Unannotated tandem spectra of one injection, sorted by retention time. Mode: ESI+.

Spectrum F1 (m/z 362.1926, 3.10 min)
89.059 ... 3 / 108.077 ... 1 / 133.089 ... 2 / 134.088 ... 3 / 177.110 ... 1 / 196.087 ... 1 / 225.160 ... 1 / 233.074 ... 1 / 239.147 ... 3 / 246.082 ... 1 / 263.015 ... 1 / 263.096 ... 1 / 267.115 ... 1 / 277.091 ... 1 / 278.128 ... 3 / 281.107 ... 1 / 307.867 ... 1 / 309.192 ... 1 / 310.365 ... 1 / 320.177 ... 4 / 321.198 ... 1 / 327.111 ... 1 / 334.013 ... 1 / 343.059 ... 2 / 351.704 ... 2 / 359.683 ... 2 / 360.187 ... 6 / 362.191 ... 100

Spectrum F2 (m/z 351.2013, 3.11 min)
89.063 ... 82 / 89.089 ... 62 / 133.085 ... 100 / 134.098 ... 37 / 166.089 ... 37 / 177.063 ... 51 / 177.115 ... 45 / 178.123 ... 57 / 194.917 ... 44 / 196.912 ... 44 / 203.079 ... 68 / 210.123 ... 54 / 213.876 ... 47 / 219.092 ... 44 / 221.139 ... 36 / 234.858 ... 44 / 242.042 ... 45 / 265.161 ... 44 / 286.884 ... 52 / 292.896 ... 43 / 299.898 ... 39 / 310.087 ... 60 / 326.164 ... 39 / 327.199 ... 60 / 331.883 ... 47 / 338.952 ... 43 / 341.903 ... 39 / 351.205 ... 58

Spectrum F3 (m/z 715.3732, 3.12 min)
207.123 ... 1 / 355.059 ... 1 / 446.861 ... 1 / 446.975 ... 1 / 454.144 ... 1 / 525.290 ... 1 / 545.689 ... 1 / 548.332 ... 1 / 572.881 ... 1 / 599.295 ... 1 / 603.499 ... 1 / 613.348 ... 1 / 618.875 ... 1 / 620.683 ... 1 / 657.367 ... 18 / 658.372 ... 5 / 659.369 ... 1 / 662.154 ... 1 / 667.303 ... 1 / 670.723 ... 1 / 671.375 ... 1 / 672.218 ... 1 / 712.408 ... 2 / 713.261 ... 1 / 713.401 ... 1 / 713.437 ... 2 / 713.520 ... 1 / 715.373 ... 100

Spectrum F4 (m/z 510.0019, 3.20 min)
249.942 ... 6 / 292.120 ... 7 / 327.972 ... 7 / 339.384 ... 7 / 341.933 ... 7 / 356.793 ... 6 / 357.116 ... 7 / 366.789 ... 7 / 430.817 ... 9 / 433.948 ... 13 / 442.501 ... 7 / 451.501 ... 7 / 463.195 ... 7 / 466.026 ... 7 / 490.000 ... 8 / 490.808 ... 7 / 498.499 ... 51 / 498.666 ... 13 / 498.993 ... 11 / 499.022 ... 9 / 499.532 ... 11 / 500.014 ... 7 / 500.501 ... 7 / 502.756 ... 8 / 507.500 ... 100 / 507.673 ... 9 / 507.996 ... 6 / 508.497 ... 6

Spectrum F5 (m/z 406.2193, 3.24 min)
89.060 ... 14 / 96.060 ... 7 / 133.085 ... 23 / 145.017 ... 8 / 205.922 ... 6 / 234.114 ... 9 / 241.939 ... 13 / 263.115 ... 7 / 266.873 ... 10 / 280.062 ... 6 / 284.744 ... 8 / 286.857 ... 7 / 292.863 ... 7 / 294.832 ... 6 / 307.125 ... 9 / 314.065 ... 6 / 316.079 ... 7 / 332.864 ... 12 / 342.825 ... 6 / 352.871 ... 6 / 359.242 ... 7 / 366.910 ... 7 / 368.873 ... 6 / 369.882 ... 7 / 388.901 ... 18 / 402.231 ... 9 / 404.208 ... 21 / 406.218 ... 100

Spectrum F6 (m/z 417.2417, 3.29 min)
89.058 ... 47 / 103.044 ... 26 / 123.124 ... 25 / 131.088 ... 26 / 133.087 ... 100 / 169.047 ... 23 / 177.114 ... 42 / 188.101 ... 57 / 196.126 ... 24 / 208.126 ... 30 / 232.124 ... 32 / 274.165 ... 22 / 283.083 ... 25 / 283.180 ... 55 / 290.192 ... 25 / 292.154 ... 24 / 303.830 ... 23 / 312.936 ... 28 / 329.877 ... 23 / 339.908 ... 25 / 371.231 ... 25 / 374.869 ... 31 / 389.846 ... 24 / 391.191 ... 26 / 394.192 ... 25 / 396.886 ... 39 / 397.884 ... 41 / 405.351 ... 23

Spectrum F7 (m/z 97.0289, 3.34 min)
78.996 ... 100 / 97.029 ... 33

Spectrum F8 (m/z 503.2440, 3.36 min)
174.073 ... 4 / 181.044 ... 4 / 189.043 ... 13 / 207.052 ... 16 / 208.061 ... 4 / 233.069 ... 36 / 240.112 ... 5 / 251.081 ... 26 / 259.087 ... 6 / 277.096 ... 24 / 306.157 ... 5 / 321.122 ... 8 / 392.189 ... 7 / 414.204 ... 5 / 428.212 ... 5 / 436.215 ... 13 / 436.713 ... 8 / 458.224 ... 19 / 458.735 ... 11 / 459.216 ... 4 / 459.730 ... 4 / 469.247 ... 22 / 469.752 ... 13 / 472.264 ... 5 / 480.240 ... 100 / 480.742 ... 59 / 481.245 ... 18 / 481.746 ... 5

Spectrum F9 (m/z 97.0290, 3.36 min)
78.999 ... 100 / 95.256 ... 46

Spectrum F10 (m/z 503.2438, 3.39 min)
89.060 ... 48 / 111.041 ... 48 / 185.953 ... 50 / 242.108 ... 69 / 275.854 ... 59 / 277.091 ... 50 / 287.152 ... 48 / 303.107 ... 48 / 311.868 ... 61 / 323.853 ... 53 / 347.123 ... 58 / 369.865 ... 47 / 376.901 ... 50 / 395.193 ... 73 / 398.853 ... 73 / 414.198 ... 46 / 420.811 ... 47 / 423.204 ... 47 / 439.812 ... 47 / 444.832 ... 50 / 464.881 ... 58 / 478.296 ... 50 / 480.241 ... 92 / 480.740 ... 100 / 492.275 ... 54 / 493.260 ... 56 / 495.268 ... 64 / 497.782 ... 57

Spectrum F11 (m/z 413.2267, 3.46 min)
103.078 ... 15 / 183.101 ... 16 / 243.146 ... 20 / 245.003 ... 13 / 282.088 ... 20 / 283.171 ... 20 / 284.007 ... 14 / 297.191 ... 13 / 314.847 ... 14 / 329.175 ... 16 / 332.873 ... 16 / 332.894 ... 14 / 342.847 ... 38 / 350.862 ... 18 / 351.868 ... 14 / 352.885 ... 13 / 356.893 ... 15 / 358.059 ... 14 / 365.941 ... 14 / 366.888 ... 18 / 368.886 ... 14 / 383.164 ... 19 / 385.046 ... 21 / 388.898 ... 35 / 406.897 ... 35 / 408.905 ... 16 / 411.217 ... 30 / 413.226 ... 100

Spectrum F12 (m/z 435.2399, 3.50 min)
89.060 ... 6 / 133.083 ... 3 / 170.073 ... 3 / 189.044 ... 3 / 190.117 ... 3 / 196.086 ... 3 / 208.049 ... 3 / 227.898 ... 3 / 270.835 ... 3 / 272.834 ... 4 / 290.850 ... 4 / 298.150 ... 3 / 303.111 ... 4 / 310.915 ... 4 / 330.895 ... 3 / 340.905 ... 3 / 345.321 ... 3 / 350.398 ... 5 / 363.323 ... 3 / 367.862 ... 3 / 405.057 ... 3 / 419.828 ... 3 / 420.862 ... 4 / 423.143 ... 4 / 432.232 ... 3 / 432.733 ... 4 / 433.232 ... 17 / 435.239 ... 100

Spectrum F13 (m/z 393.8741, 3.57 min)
89.061 ... 10 / 133.086 ... 11 / 177.110 ... 8 / 183.075 ... 4 / 189.043 ... 7 / 196.098 ... 3 / 207.053 ... 6 / 218.101 ... 8 / 233.071 ... 13 / 240.112 ... 9 / 251.082 ... 5 / 259.081 ... 5 / 262.124 ... 13 / 277.097 ... 15 / 278.098 ... 2 / 295.112 ... 3 / 306.152 ... 4 / 321.122 ... 4 / 336.166 ... 3 / 359.188 ... 3 / 393.871 ... 100

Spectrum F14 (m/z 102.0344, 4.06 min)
84.959 ... 100 / 88.024 ... 31 / 97.029 ... 30

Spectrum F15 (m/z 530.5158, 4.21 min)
133.089 ... 67 / 207.052 ... 45 / 233.069 ... 62 / 251.080 ... 69 / 263.084 ... 36 / 277.097 ... 62 / 285.805 ... 37 / 287.154 ... 35 / 303.116 ... 32 / 358.932 ... 37 / 377.877 ... 34 / 395.194 ... 34 / 455.941 ... 34 / 498.499 ... 72 / 499.013 ... 39 / 506.471 ... 41 / 507.497 ... 100 / 508.004 ... 31 / 508.503 ... 47 / 519.009 ... 35 / 519.785 ... 39 / 520.774 ... 40 / 521.120 ... 42 / 523.290 ... 51 / 523.941 ... 32 / 525.285 ... 41 / 525.628 ... 36 / 528.538 ... 39

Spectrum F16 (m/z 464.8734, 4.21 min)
112.992 ... 19 / 114.094 ... 22 / 189.051 ... 19 / 292.899 ... 22 / 295.159 ... 18 / 296.129 ... 19 / 332.919 ... 21 / 350.871 ... 43 / 356.806 ... 23 / 361.879 ... 19 / 368.128 ... 29 / 368.884 ... 29 / 369.886 ... 25 / 374.820 ... 22 / 380.169 ... 17 / 386.904 ... 21 / 392.828 ... 45 / 410.849 ... 21 / 414.213 ... 18 / 422.828 ... 18 / 428.860 ... 34 / 429.188 ... 22 / 429.854 ... 18 / 445.823 ... 20 / 446.870 ... 49 / 447.243 ... 20 / 463.243 ... 21 / 464.870 ... 100

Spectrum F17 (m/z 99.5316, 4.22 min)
79.021 ... 13 / 81.001 ... 8 / 87.003 ... 7 / 88.022 ... 100 / 97.027 ... 45 / 97.869 ... 5

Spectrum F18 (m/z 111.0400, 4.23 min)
79.021 ... 50 / 88.024 ... 100 / 91.941 ... 9 / 97.028 ... 71 / 99.014 ... 43 / 100.049 ... 5 / 102.036 ... 22 / 106.108 ... 4

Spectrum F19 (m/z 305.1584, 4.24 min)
103.057 ... 11 / 109.106 ... 15 / 137.064 ... 10 / 180.959 ... 8 / 200.070 ... 8 / 200.878 ... 9 / 223.051 ... 5 / 237.099 ... 16 / 239.933 ... 2 / 250.860 ... 7 / 250.918 ... 8 / 254.067 ... 2 / 260.119 ... 13 / 260.927 ... 7 / 263.911 ... 7 / 268.885 ... 7 / 268.951 ... 5 / 275.113 ... 14 / 286.885 ... 10 / 286.922 ... 8 / 288.924 ... 8 / 297.900 ... 15 / 305.157 ... 100

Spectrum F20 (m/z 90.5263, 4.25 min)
79.018 ... 46 / 85.997 ... 8 / 88.026 ... 100 / 89.021 ... 4

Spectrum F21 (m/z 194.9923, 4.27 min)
135.044 ... 18 / 140.959 ... 14 / 158.970 ... 84 / 159.119 ... 13 / 160.972 ... 15 / 170.969 ... 17 / 175.060 ... 16 / 175.960 ... 18 / 175.975 ... 20 / 176.979 ... 74 / 177.004 ... 17 / 177.985 ... 12 / 180.047 ... 3 / 180.106 ... 24 / 188.973 ... 15 / 191.106 ... 14 / 194.994 ... 100

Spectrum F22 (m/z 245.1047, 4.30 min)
138.052 ... 24 / 185.176 ... 25 / 188.913 ... 24 / 235.017 ... 36 / 245.106 ... 100

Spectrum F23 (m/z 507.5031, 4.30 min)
111.082 ... 7 / 150.063 ... 8 / 162.072 ... 7 / 188.983 ... 7 / 207.143 ... 9 / 244.135 ... 7 / 250.918 ... 10 / 276.850 ... 7 / 284.945 ... 9 / 286.860 ... 7 / 321.931 ... 9 / 329.990 ... 9 / 342.918 ... 10 / 352.792 ... 8 / 355.162 ... 9 / 394.034 ... 8 / 400.106 ... 8 / 402.886 ... 7 / 462.994 ... 8 / 465.168 ... 9 / 483.180 ... 11 / 489.341 ... 8 / 492.842 ... 15 / 494.653 ... 12 / 498.494 ... 63 / 498.971 ... 9 / 505.343 ... 7 / 507.497 ... 100

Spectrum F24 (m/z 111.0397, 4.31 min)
75.020 ... 10 / 79.016 ... 38 / 82.024 ... 15 / 87.004 ... 12 / 88.023 ... 100 / 91.027 ... 41 / 96.999 ... 4 / 97.029 ... 22 / 99.014 ... 12 / 100.036 ... 20

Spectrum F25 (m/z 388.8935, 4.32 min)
114.090 ... 36 / 222.004 ... 48 / 224.897 ... 63 / 225.876 ... 37 / 247.108 ... 41 / 269.917 ... 66 / 281.897 ... 43 / 292.902 ... 73 / 298.313 ... 37 / 305.081 ... 38 / 305.849 ... 49 / 308.904 ... 49 / 310.912 ... 79 / 311.194 ... 50 / 314.852 ... 58 / 316.862 ... 39 / 324.099 ... 41 / 328.932 ... 39 / 332.862 ... 68 / 350.886 ... 43 / 350.903 ... 58 / 351.366 ... 43 / 354.881 ... 91 / 359.196 ... 52 / 361.870 ... 55 / 368.885 ... 52 / 369.398 ... 45 / 370.884 ... 100

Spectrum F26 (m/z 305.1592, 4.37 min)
86.907 ... 2 / 163.060 ... 10 / 163.930 ... 2 / 179.193 ... 6 / 193.899 ... 9 / 194.905 ... 9 / 206.075 ... 5 / 240.941 ... 6 / 243.071 ... 5 / 259.930 ... 7 / 267.915 ... 16 / 270.907 ... 4 / 281.156 ... 9 / 283.085 ... 9 / 286.925 ... 8 / 287.143 ... 8 / 288.883 ... 8 / 288.932 ... 7 / 297.094 ... 5 / 297.676 ... 9 / 305.157 ... 100

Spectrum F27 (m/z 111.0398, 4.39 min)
74.974 ... 27 / 86.913 ... 18 / 87.062 ... 17 / 88.023 ... 100 / 97.028 ... 65 / 99.013 ... 47 / 100.030 ... 30 / 109.037 ... 48

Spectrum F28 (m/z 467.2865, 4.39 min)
110.071 ... 29 / 156.078 ... 61 / 163.025 ... 11 / 187.984 ... 15 / 249.104 ... 11 / 285.123 ... 10 / 314.160 ... 13 / 316.845 ... 10 / 330.387 ... 11 / 331.894 ... 24 / 332.861 ... 14 / 334.855 ... 11 / 354.868 ... 10 / 359.877 ... 16 / 372.808 ... 11 / 373.252 ... 12 / 374.814 ... 32 / 393.827 ... 14 / 410.843 ... 12 / 411.850 ... 19 / 412.906 ... 11 / 428.856 ... 19 / 429.849 ... 15 / 446.861 ... 29 / 451.205 ... 11 / 464.879 ... 21 / 465.279 ... 12 / 467.286 ... 100

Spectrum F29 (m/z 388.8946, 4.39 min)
156.076 ... 23 / 222.928 ... 18 / 249.099 ... 24 / 273.844 ... 23 / 274.896 ... 33 / 292.908 ... 23 / 311.929 ... 26 / 314.885 ... 17 / 324.856 ... 18 / 331.894 ... 16 / 332.854 ... 47 / 336.875 ... 26 / 338.910 ... 27 / 345.852 ... 22 / 350.874 ... 38 / 352.871 ... 15 / 354.891 ... 27 / 358.669 ... 20 / 367.862 ... 27 / 368.885 ... 66 / 369.885 ... 20 / 370.878 ... 29 / 371.852 ... 22 / 372.425 ... 16 / 372.931 ... 21 / 387.146 ... 22 / 387.244 ... 15 / 388.893 ... 100

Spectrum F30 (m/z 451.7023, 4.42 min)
173.091 ... 5 / 186.992 ... 15 / 189.164 ... 7 / 191.134 ... 5 / 193.123 ... 5 / 214.987 ... 18 / 232.996 ... 10 / 275.008 ... 5 / 279.213 ... 5 / 285.218 ... 6 / 296.163 ... 6 / 311.019 ... 6 / 317.209 ... 8 / 349.006 ... 11 / 360.852 ... 5 / 367.017 ... 13 / 391.025 ... 11 / 407.327 ... 7 / 409.036 ... 7 / 431.187 ... 17 / 431.328 ... 6 / 431.680 ... 7 / 440.191 ... 100 / 440.691 ... 29 / 441.185 ... 20 / 441.698 ... 9 / 442.200 ... 6 / 449.764 ... 6

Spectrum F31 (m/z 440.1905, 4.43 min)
110.972 ... 4 / 121.097 ... 5 / 165.012 ... 9 / 189.164 ... 7 / 190.987 ... 4 / 205.000 ... 5 / 208.996 ... 5 / 214.994 ... 6 / 232.996 ... 11 / 233.070 ... 5 / 245.154 ... 5 / 251.013 ... 9 / 269.914 ... 5 / 275.002 ... 13 / 281.188 ... 5 / 307.243 ... 5 / 311.032 ... 7 / 349.010 ... 12 / 367.015 ... 17 / 382.879 ... 5 / 389.324 ... 4 / 391.024 ... 4 / 407.326 ... 7 / 409.026 ... 9 / 431.184 ... 24 / 431.685 ... 10 / 432.679 ... 7 / 440.191 ... 100

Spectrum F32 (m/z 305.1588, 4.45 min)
133.064 ... 15 / 137.064 ... 11 / 143.104 ... 13 / 168.066 ... 11 / 180.131 ... 8 / 193.030 ... 14 / 205.032 ... 10 / 258.943 ... 10 / 267.918 ... 13 / 274.022 ... 2 / 277.063 ... 7 / 283.158 ... 11 / 285.271 ... 8 / 286.933 ... 13 / 293.909 ... 12 / 295.057 ... 9 / 295.162 ... 10 / 305.156 ... 100

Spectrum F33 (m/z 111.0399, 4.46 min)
74.975 ... 29 / 91.026 ... 37 / 91.912 ... 19 / 97.030 ... 100

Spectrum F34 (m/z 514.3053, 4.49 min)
147.094 ... 12 / 161.098 ... 10 / 179.078 ... 15 / 180.104 ... 17 / 196.943 ... 14 / 197.115 ... 14 / 244.023 ... 12 / 248.944 ... 10 / 251.099 ... 13 / 263.910 ... 16 / 283.178 ... 12 / 306.272 ... 16 / 331.388 ... 14 / 370.123 ... 10 / 372.383 ... 10 / 373.822 ... 12 / 389.202 ... 15 / 392.822 ... 14 / 415.203 ... 10 / 426.838 ... 13 / 441.817 ... 12 / 456.842 ... 13 / 458.789 ... 11 / 472.488 ... 11 / 504.661 ... 12 / 509.009 ... 12 / 511.800 ... 10 / 514.301 ... 100

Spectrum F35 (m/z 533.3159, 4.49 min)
117.094 ... 29 / 147.107 ... 41 / 161.120 ... 27 / 179.124 ... 26 / 191.121 ... 33 / 205.915 ... 36 / 215.094 ... 29 / 220.146 ... 31 / 223.933 ... 28 / 262.930 ... 37 / 273.918 ... 26 / 283.193 ... 28 / 328.366 ... 26 / 351.216 ... 27 / 374.820 ... 39 / 387.856 ... 36 / 428.849 ... 31 / 498.498 ... 31 / 507.499 ... 60 / 508.000 ... 27 / 511.001 ... 29 / 514.308 ... 57 / 516.618 ... 37 / 518.993 ... 32 / 527.801 ... 31 / 531.287 ... 31 / 531.318 ... 33 / 533.312 ... 100

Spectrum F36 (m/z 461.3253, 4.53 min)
109.098 ... 6 / 114.102 ... 6 / 115.092 ... 6 / 127.113 ... 4 / 132.102 ... 15 / 182.927 ... 6 / 199.148 ... 8 / 202.104 ... 4 / 210.117 ... 4 / 211.066 ... 4 / 241.966 ... 4 / 268.230 ... 4 / 274.991 ... 6 / 301.934 ... 7 / 303.156 ... 5 / 314.854 ... 6 / 320.052 ... 5 / 345.183 ... 4 / 364.150 ... 6 / 365.211 ... 5 / 385.669 ... 5 / 393.840 ... 5 / 410.837 ... 4 / 415.223 ... 4 / 424.476 ... 5 / 442.657 ... 4 / 445.436 ... 6 / 461.320 ... 100

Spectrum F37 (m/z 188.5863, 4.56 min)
125.987 ... 44 / 152.953 ... 43 / 154.942 ... 45 / 159.029 ... 25 / 167.994 ... 66 / 170.961 ... 100 / 172.097 ... 11 / 176.164 ... 77 / 180.084 ... 67

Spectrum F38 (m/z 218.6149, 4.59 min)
123.107 ... 16 / 149.012 ... 12 / 158.982 ... 18 / 164.930 ... 5 / 166.170 ... 4 / 176.106 ... 27 / 192.011 ... 19 / 215.162 ... 4 / 217.104 ... 100

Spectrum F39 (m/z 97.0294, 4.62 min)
78.997 ... 100 / 86.024 ... 72 / 87.009 ... 97

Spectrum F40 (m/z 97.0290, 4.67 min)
78.995 ... 100

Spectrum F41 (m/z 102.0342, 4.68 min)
79.019 ... 32 / 84.961 ... 100 / 88.022 ... 94 / 100.034 ... 34

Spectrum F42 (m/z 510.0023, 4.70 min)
89.055 ... 11 / 95.010 ... 9 / 101.099 ... 13 / 175.101 ... 10 / 185.955 ... 12 / 216.042 ... 9 / 299.958 ... 9 / 327.204 ... 9 / 328.088 ... 11 / 339.370 ... 9 / 345.190 ... 14 / 350.972 ... 10 / 393.108 ... 13 / 395.471 ... 12 / 395.986 ... 9 / 398.801 ... 10 / 403.075 ... 9 / 427.168 ... 11 / 433.946 ... 10 / 483.194 ... 13 / 494.765 ... 12 / 498.448 ... 11 / 498.495 ... 43 / 499.001 ... 9 / 507.303 ... 9 / 507.497 ... 100 / 508.003 ... 57 / 508.497 ... 21

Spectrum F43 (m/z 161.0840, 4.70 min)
84.961 ... 73 / 90.949 ... 23 / 120.979 ... 47 / 125.988 ... 81 / 137.016 ... 21 / 137.980 ... 32 / 141.013 ... 35 / 141.954 ... 17 / 142.955 ... 22 / 143.997 ... 100 / 148.808 ... 5 / 153.014 ... 21

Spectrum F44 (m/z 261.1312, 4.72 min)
91.903 ... 1 / 124.084 ... 3 / 142.935 ... 1 / 145.016 ... 4 / 184.940 ... 4 / 185.897 ... 10 / 194.908 ... 5 / 202.114 ... 3 / 206.914 ... 7 / 213.937 ... 4 / 225.039 ... 5 / 230.929 ... 1 / 236.937 ... 3 / 255.072 ... 2 / 259.119 ... 4 / 261.130 ... 100

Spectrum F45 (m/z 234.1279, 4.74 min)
134.943 ... 11 / 144.034 ... 10 / 176.957 ... 21 / 188.973 ... 10 / 191.079 ... 9 / 194.965 ... 23 / 196.105 ... 17 / 203.996 ... 19 / 205.114 ... 14 / 205.999 ... 9 / 209.095 ... 9 / 209.951 ... 14 / 212.971 ... 28 / 214.219 ... 11 / 217.101 ... 9 / 218.107 ... 9 / 222.014 ... 25 / 223.120 ... 43 / 224.045 ... 16 / 225.121 ... 42 / 225.193 ... 9 / 227.896 ... 11 / 230.983 ... 16 / 232.127 ... 38 / 234.127 ... 100

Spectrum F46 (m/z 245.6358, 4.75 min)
88.077 ... 8 / 194.965 ... 11 / 196.106 ... 18 / 197.104 ... 8 / 204.001 ... 16 / 212.974 ... 14 / 216.111 ... 13 / 221.091 ... 7 / 222.012 ... 22 / 223.122 ... 51 / 224.120 ... 12 / 225.123 ... 23 / 230.983 ... 10 / 232.126 ... 60 / 234.128 ... 77 / 234.250 ... 10 / 235.124 ... 23 / 235.159 ... 8 / 240.022 ... 29 / 240.055 ... 7 / 241.128 ... 16 / 243.132 ... 100 / 244.133 ... 10

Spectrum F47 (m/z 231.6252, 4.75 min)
112.988 ... 25 / 134.942 ... 35 / 188.980 ... 29 / 194.960 ... 43 / 198.184 ... 21 / 204.944 ... 20 / 205.112 ... 100 / 210.100 ... 29 / 212.952 ... 20 / 214.076 ... 8 / 214.114 ... 15 / 214.765 ... 10 / 214.956 ... 27 / 214.992 ... 23 / 220.080 ... 26 / 222.011 ... 62 / 222.761 ... 39 / 223.120 ... 27 / 223.161 ... 9 / 229.956 ... 9

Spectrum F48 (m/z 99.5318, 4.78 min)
79.018 ... 46 / 80.995 ... 9 / 87.007 ... 16 / 88.004 ... 10 / 88.024 ... 100 / 97.029 ... 51

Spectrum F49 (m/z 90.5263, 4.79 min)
88.023 ... 100

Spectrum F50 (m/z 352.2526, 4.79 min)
151.045 ... 2 / 166.058 ... 3 / 184.062 ... 7 / 207.998 ... 3 / 222.970 ... 2 / 232.877 ... 2 / 233.844 ... 3 / 244.912 ... 4 / 249.054 ... 3 / 254.876 ... 4 / 256.265 ... 2 / 274.892 ... 1 / 276.868 ... 2 / 286.929 ... 1 / 290.896 ... 4 / 292.826 ... 2 / 293.203 ... 2 / 295.122 ... 2 / 308.907 ... 6 / 310.915 ... 3 / 315.898 ... 4 / 324.936 ... 2 / 326.660 ... 2 / 326.872 ... 2 / 336.890 ... 1 / 341.703 ... 3 / 345.138 ... 2 / 352.253 ... 100

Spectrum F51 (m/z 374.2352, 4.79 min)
179.004 ... 5 / 186.059 ... 4 / 251.961 ... 4 / 255.163 ... 4 / 260.130 ... 5 / 262.118 ... 5 / 263.084 ... 3 / 267.084 ... 3 / 280.929 ... 4 / 294.107 ... 6 / 295.818 ... 5 / 297.899 ... 5 / 302.878 ... 4 / 312.895 ... 4 / 320.383 ... 5 / 322.118 ... 7 / 327.875 ... 8 / 335.149 ... 4 / 336.856 ... 4 / 337.094 ... 5 / 338.874 ... 8 / 350.921 ... 2 / 352.264 ... 3 / 352.897 ... 2 / 354.887 ... 12 / 355.209 ... 3 / 357.155 ... 7 / 374.232 ... 100

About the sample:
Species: Homo sapiens
MS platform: maXis
Preparation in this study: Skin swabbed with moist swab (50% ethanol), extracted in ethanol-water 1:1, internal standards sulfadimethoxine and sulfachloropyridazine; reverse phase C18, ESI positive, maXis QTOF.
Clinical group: healthy
Material: facial skin swab
Extract: ethanol-water 1:1
Method: C18 reverse phase, ESI positive, maXis
Project: Shiseido skin samples
MassIVE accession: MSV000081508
